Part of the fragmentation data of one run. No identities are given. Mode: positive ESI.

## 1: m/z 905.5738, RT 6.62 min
Abundant (>40%): 905.5801 | Low abundance (<10%): 359.0348 / 601.4943 / 486.2185 / 359.6696 / 91.0584 / 544.0372 / 548.1411 / 239.0973 / 200.2380 / 604.1052 / 115.8671 / 167.0580

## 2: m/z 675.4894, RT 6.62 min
Abundant (>40%): 675.4916 / 200.2371 | Less abundant (10-40%): 588.4581 / 435.2840 / 201.2439 / 128.0334 | Low abundance (<10%): 589.4699 / 348.2525 / 109.1018 / 465.1911 / 81.0711 / 657.4994 / 283.2673 / 537.8602 / 136.0622 / 89.0610 / 97.0664

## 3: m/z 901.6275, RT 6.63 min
Abundant (>40%): 433.2978 / 434.3002 / 229.0012 | Less abundant (10-40%): 147.1200 / 435.2961 / 214.9854 / 579.3785 / 325.0776 / 213.0100 / 281.1100 / 247.0159 / 230.0051 / 91.0588 / 580.3889 / 267.0944 / 297.1048 | Low abundance (<10%): 509.3062 / 254.9671 / 255.0029 / 409.1803 / 217.2005 / 510.3045 / 307.2159 / 232.9993 / 197.0145 / 283.0868 / 339.0952 / 240.9854

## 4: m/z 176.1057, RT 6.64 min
Abundant (>40%): 135.0791 / 176.1055 | Less abundant (10-40%): 134.0713 / 119.0493 / 82.0531 / 136.0880 / 135.0688 / 95.0609 | Low abundance (<10%): 129.1485 / 122.0714 / 94.0530 / 161.0824 / 88.0220 / 153.0900 / 91.0556 / 93.0461 / 120.0572 / 137.0842 / 108.0697 / 148.0885 / 109.0777 / 150.1046 / 160.0887 / 135.0588 / 107.0614 / 86.0247 / 97.0773 / 110.0724

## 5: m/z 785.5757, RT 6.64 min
Abundant (>40%): 785.5765 | Less abundant (10-40%): 229.0013 | Low abundance (<10%): 247.0162 / 230.0054 / 213.0094 / 214.9878 / 232.9993 / 231.0009 / 251.9905 / 124.0883 / 90.0488 / 108.9333

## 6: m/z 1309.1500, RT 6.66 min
Abundant (>40%): 665.5692 / 666.5710 | Less abundant (10-40%): 667.5720 | Low abundance (<10%): 1189.3069 / 1109.6929 / 668.5745 / 395.0875 / 539.9072

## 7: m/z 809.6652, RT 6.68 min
Abundant (>40%): 809.6655 | Low abundance (<10%): 229.0057 / 268.9805

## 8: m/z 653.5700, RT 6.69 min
Abundant (>40%): 653.5717 / 185.0295 | Less abundant (10-40%): 171.0138 / 169.0370 / 167.0190 | Low abundance (<10%): 155.0210 / 186.0334 / 153.0034 / 172.0168 / 151.0251 / 187.0277 / 175.0616 / 130.1604 / 419.3067 / 137.0099 / 173.0122 / 183.0527 / 168.0216 / 353.2130 / 243.1059 / 153.0512 / 170.0374 / 437.3033 / 200.2394 / 188.0513

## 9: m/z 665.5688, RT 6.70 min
Abundant (>40%): 171.0138 / 665.5699 | Less abundant (10-40%): 155.0189 / 391.3051 / 643.5874 / 153.0033 | Low abundance (<10%): 172.0136 / 644.5900 / 392.3074 / 407.3020 / 137.0084 / 172.9929 / 194.0301 / 156.0186 / 447.3476 / 156.9984 / 625.5815 / 173.0179

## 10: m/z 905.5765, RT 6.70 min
Abundant (>40%): 905.5799 | Low abundance (<10%): 359.0333 / 355.0747 / 475.2184 / 834.8672 / 632.4575 / 91.0584 / 191.9511 / 150.1482 / 161.1141

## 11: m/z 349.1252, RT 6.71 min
Abundant (>40%): 349.1266 | Less abundant (10-40%): 173.0709 / 151.0965 | Low abundance (<10%): 89.0611 / 133.0873 / 305.2737 / 179.0943 / 85.1024 / 130.1606 / 199.0500 / 204.0070 / 113.0610 / 161.0824 / 133.0781

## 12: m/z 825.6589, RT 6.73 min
Abundant (>40%): 825.6589 | Low abundance (<10%): 678.3075 / 130.1606 / 706.8286 / 707.2693 / 160.9995 / 94.0222

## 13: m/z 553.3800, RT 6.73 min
Abundant (>40%): 313.1803 | Less abundant (10-40%): 314.1898 | Low abundance (<10%): 130.1606 / 107.9681 / 310.1429 / 85.8797 / 295.1599 / 80.9488 / 315.1767 / 291.8373

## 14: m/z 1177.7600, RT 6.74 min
Abundant (>40%): 1177.7556 | Less abundant (10-40%): 715.5226 / 81.0712 / 95.0869 / 395.2461 / 1087.7871 / 1088.7803 / 805.5242 | Low abundance (<10%): 997.7851 / 83.0868 / 97.1028 / 121.1021 / 625.5321 / 109.1025 / 314.1586 / 396.2509 / 265.2520 / 204.1747 / 232.2345 / 305.2493 / 423.8882 / 297.8720 / 93.9422 / 265.2242 / 209.1315

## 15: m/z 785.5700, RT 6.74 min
Abundant (>40%): 785.5746 | Low abundance (<10%): 229.0049 / 213.0083 / 247.0138 / 322.0589 / 215.9170 / 98.0613 / 174.2259 / 218.8437 / 85.0726

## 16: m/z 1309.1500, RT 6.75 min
Abundant (>40%): 665.5687 / 666.5715 | Less abundant (10-40%): 667.5711

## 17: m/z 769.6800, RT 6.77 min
Abundant (>40%): 229.0011 / 769.6895 | Less abundant (10-40%): 214.9854 / 213.0063 / 247.0115 / 233.0000 / 230.0049 / 197.0146 / 198.9931 | Low abundance (<10%): 248.9933 / 215.9884 / 435.2863 / 230.9824 / 233.9979 / 745.6080 / 161.8640 / 155.0580 / 152.0757

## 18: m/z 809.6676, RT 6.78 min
Abundant (>40%): 809.6656 | Low abundance (<10%): 229.0041

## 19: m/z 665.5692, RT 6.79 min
Abundant (>40%): 171.0138 / 665.5694 | Less abundant (10-40%): 155.0190 / 391.3056 / 643.5870 / 153.0032 | Low abundance (<10%): 172.0133 / 644.5912 / 407.3010 / 137.0084 / 392.3066 / 156.9978 / 172.9930 / 200.2376 / 389.2906 / 447.3480 / 156.0186

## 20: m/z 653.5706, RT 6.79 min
Abundant (>40%): 653.5720 / 185.0294 / 171.0138 | Less abundant (10-40%): 169.0369 / 167.0213 | Low abundance (<10%): 186.0325 / 155.0209 / 153.0054 / 172.0168 / 207.0885 / 200.2392 / 270.3192 / 170.0370 / 419.3055 / 265.1318 / 151.0258 / 151.1059 / 193.0739 / 156.0224 / 104.9983 / 97.1029

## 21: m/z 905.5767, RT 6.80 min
Abundant (>40%): 905.5812 | Low abundance (<10%): 812.5781 / 519.8699 / 219.8441 / 425.8357 / 182.0924 / 222.8780 / 78.9639

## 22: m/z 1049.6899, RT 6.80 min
Abundant (>40%): 1049.6758 | Low abundance (<10%): 698.5551 / 238.0594 / 541.5043 / 221.0591 / 129.0428

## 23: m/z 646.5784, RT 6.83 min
Abundant (>40%): 200.2402 | Low abundance (<10%): 91.9284 / 277.0760 / 201.2427

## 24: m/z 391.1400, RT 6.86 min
Abundant (>40%): 345.1321 | Less abundant (10-40%): 149.0233 / 346.1351 / 363.1428 / 331.1164 / 391.1366 | Low abundance (<10%): 347.1172 / 200.2373 / 345.0916 / 364.1519 / 150.0286 / 345.0732 / 173.0720 / 332.1255 / 167.0358 / 323.1546 / 349.1302 / 199.0499

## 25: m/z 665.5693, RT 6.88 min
Abundant (>40%): 171.0139 / 665.5694 | Less abundant (10-40%): 155.0190 / 391.3054 / 643.5864 / 153.0034 | Low abundance (<10%): 644.5903 / 172.0135 / 407.3020 / 392.3083 / 137.0080 / 156.9981 / 172.9931 / 389.2928 / 90.9770 / 200.2375 / 447.3459

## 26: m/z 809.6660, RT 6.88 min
Abundant (>40%): 809.6657

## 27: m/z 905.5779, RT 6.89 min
Abundant (>40%): 905.5807 | Low abundance (<10%): 869.7306 / 603.9529 / 597.5199 / 515.7250 / 772.2137 / 81.0709 / 157.8290

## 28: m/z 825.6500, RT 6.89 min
Abundant (>40%): 825.6572 | Low abundance (<10%): 200.2386 / 110.9227 / 125.9151 / 84.9685

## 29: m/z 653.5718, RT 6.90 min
Abundant (>40%): 653.5723 / 185.0295 | Less abundant (10-40%): 171.0139 / 169.0347 / 167.0214 | Low abundance (<10%): 155.0189 / 186.0331 / 153.0053 / 270.3189 / 151.0249 / 172.0162 / 130.1601 / 207.0886 / 419.3092 / 170.0377 / 200.2391 / 401.2936 / 242.9109 / 336.7177 / 81.9667

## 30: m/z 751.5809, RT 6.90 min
Abundant (>40%): 751.5889 | Low abundance (<10%): 200.2397 / 717.8027 / 650.9062 / 399.7415 / 92.0310 / 272.8886

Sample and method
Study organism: Homo sapiens
Acquired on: Q Exactive
Preparation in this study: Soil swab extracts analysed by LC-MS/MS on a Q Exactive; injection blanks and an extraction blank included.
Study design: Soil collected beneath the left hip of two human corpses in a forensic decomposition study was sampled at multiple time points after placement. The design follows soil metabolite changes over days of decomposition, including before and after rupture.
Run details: material: soil beneath corpse left hip; treatment: corpse decomposition; setting: pine forest; time: 2 days since placement; health: pre rupture
Data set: Soil from Forensics Body Decomposition Project
